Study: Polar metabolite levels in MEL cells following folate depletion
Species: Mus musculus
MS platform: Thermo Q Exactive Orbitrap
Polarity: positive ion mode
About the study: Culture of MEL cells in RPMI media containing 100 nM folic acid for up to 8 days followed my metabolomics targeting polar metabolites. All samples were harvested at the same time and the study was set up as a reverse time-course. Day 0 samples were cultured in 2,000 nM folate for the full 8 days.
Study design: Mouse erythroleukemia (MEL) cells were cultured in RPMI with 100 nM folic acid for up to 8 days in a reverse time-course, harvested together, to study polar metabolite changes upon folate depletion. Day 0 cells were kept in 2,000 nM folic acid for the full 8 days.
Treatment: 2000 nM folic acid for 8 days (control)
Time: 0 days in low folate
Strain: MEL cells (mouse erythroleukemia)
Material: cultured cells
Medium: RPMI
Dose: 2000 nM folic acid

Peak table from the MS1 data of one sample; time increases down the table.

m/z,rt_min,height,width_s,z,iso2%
325.049,10.04,6.8e4,5,-,-
286.113,10.04,6.7e4,7,-,-
386.192,10.04,6.6e4,7,-,-
457.135,10.04,6.3e4,5,-,-
360.150,10.07,5.7e5,16,1,-
281.062,10.07,5.2e5,23,1,29
274.068,10.07,4.0e5,10,-,-
130.159,10.07,3.8e5,219,-,-
184.157,10.07,3.7e5,11,-,-
74.024,10.07,3.0e5,9,-,-
358.122,10.07,2.9e5,7,1,-
199.021,10.07,2.7e5,14,-,-
129.018,10.07,1.5e5,11,-,-
87.092,10.07,1.3e5,18,-,-
131.118,10.07,1.3e5,21,-,-
309.129,10.07,1.2e5,11,-,-
374.096,10.07,1.2e5,7,-,-
120.102,10.07,1.0e5,11,-,-
468.049,10.07,1.0e5,9,-,-
433.331,10.07,9.6e4,283,-,-
332.561,10.07,8.5e4,7,-,-
352.055,10.07,6.8e4,7,-,-
306.075,10.07,6.6e4,9,-,-
415.211,10.07,6.4e4,18,1,-
256.175,10.07,6.4e4,7,-,-
279.093,10.07,6.2e4,9,-,-
336.326,10.07,5.8e4,7,-,-
343.295,10.07,5.7e4,7,-,-
254.175,10.07,5.7e4,7,-,-
392.021,10.07,5.6e4,7,-,-
430.230,10.07,5.4e4,7,-,-
292.141,10.07,5.3e4,11,-,-
346.047,10.09,3.2e5,14,1,17
332.046,10.09,1.3e5,9,-,-
165.088,10.11,4.8e5,23,-,-
174.040,10.11,3.3e5,44,-,-
378.150,10.11,3.0e5,8,-,-
148.080,10.11,2.6e5,14,-,-
365.105,10.11,2.5e5,11,1,-
132.066,10.11,2.5e5,34,-,-
814.054,10.11,2.4e5,7,-,-
468.016,10.11,2.3e5,15,1,-
271.103,10.11,2.3e5,14,-,-
219.097,10.11,1.8e5,11,-,-
221.003,10.11,1.5e5,18,-,-
90.055,10.11,1.2e5,34,-,-
262.139,10.11,1.2e5,9,-,-
326.070,10.11,1.2e5,19,-,-
252.144,10.11,1.1e5,9,-,-
313.143,10.11,1.0e5,130,-,-
292.048,10.11,8.8e4,7,-,-
102.091,10.11,8.3e4,9,-,-
388.181,10.11,8.0e4,7,-,-
444.308,10.11,7.0e4,16,-,-
337.143,10.11,7.0e4,14,-,-
519.179,10.11,6.9e4,16,-,-
482.405,10.11,6.6e4,7,-,-
343.124,10.11,6.5e4,18,-,-
280.162,10.11,5.3e4,7,-,-
202.180,10.15,4.5e5,531,-,-
611.100,10.15,1.9e5,18,-,-
492.034,10.15,1.2e5,13,-,-
291.130,10.15,1.2e5,13,-,-
506.015,10.15,7.5e4,7,-,-
300.645,10.15,7.0e4,7,-,-
325.074,10.15,6.8e4,7,-,-
345.140,10.15,6.7e4,16,-,-
532.384,10.15,5.8e4,85,-,-
471.105,10.15,5.5e4,7,-,-
450.005,10.17,4.9e5,14,1,13
302.063,10.17,2.3e5,16,-,-
450.019,10.19,3.3e5,13,-,-
249.063,10.19,3.1e5,14,-,-
522.136,10.19,2.7e5,11,1,-
361.051,10.19,2.6e5,10,-,-
284.053,10.19,1.9e5,17,-,-
310.113,10.19,1.8e5,23,-,-
626.037,10.19,1.7e5,11,-,-
273.119,10.19,1.1e5,14,-,-
230.139,10.19,9.4e4,172,-,-
249.108,10.19,9.4e4,21,-,-
493.030,10.19,9.0e4,9,-,-
389.167,10.19,7.1e4,7,-,-
378.071,10.19,6.7e4,7,-,-
400.255,10.19,6.7e4,18,-,-
544.118,10.19,6.6e4,7,-,-
266.115,10.19,6.2e4,30,-,-
531.136,10.19,5.9e4,7,-,-
263.087,10.19,5.5e4,7,-,-
251.166,10.19,5.2e4,9,-,-
491.033,10.21,4.2e5,15,-,-
190.107,10.23,4.3e5,167,-,-
250.092,10.23,4.1e5,10,-,-
159.149,10.23,2.8e5,132,-,-
214.180,10.23,1.7e5,224,-,-
229.199,10.23,1.0e5,241,-,-
124.041,10.23,7.9e4,14,-,-
276.167,10.23,7.2e4,7,-,-
415.042,10.23,7.0e4,131,-,-
350.326,10.23,5.4e4,7,-,-
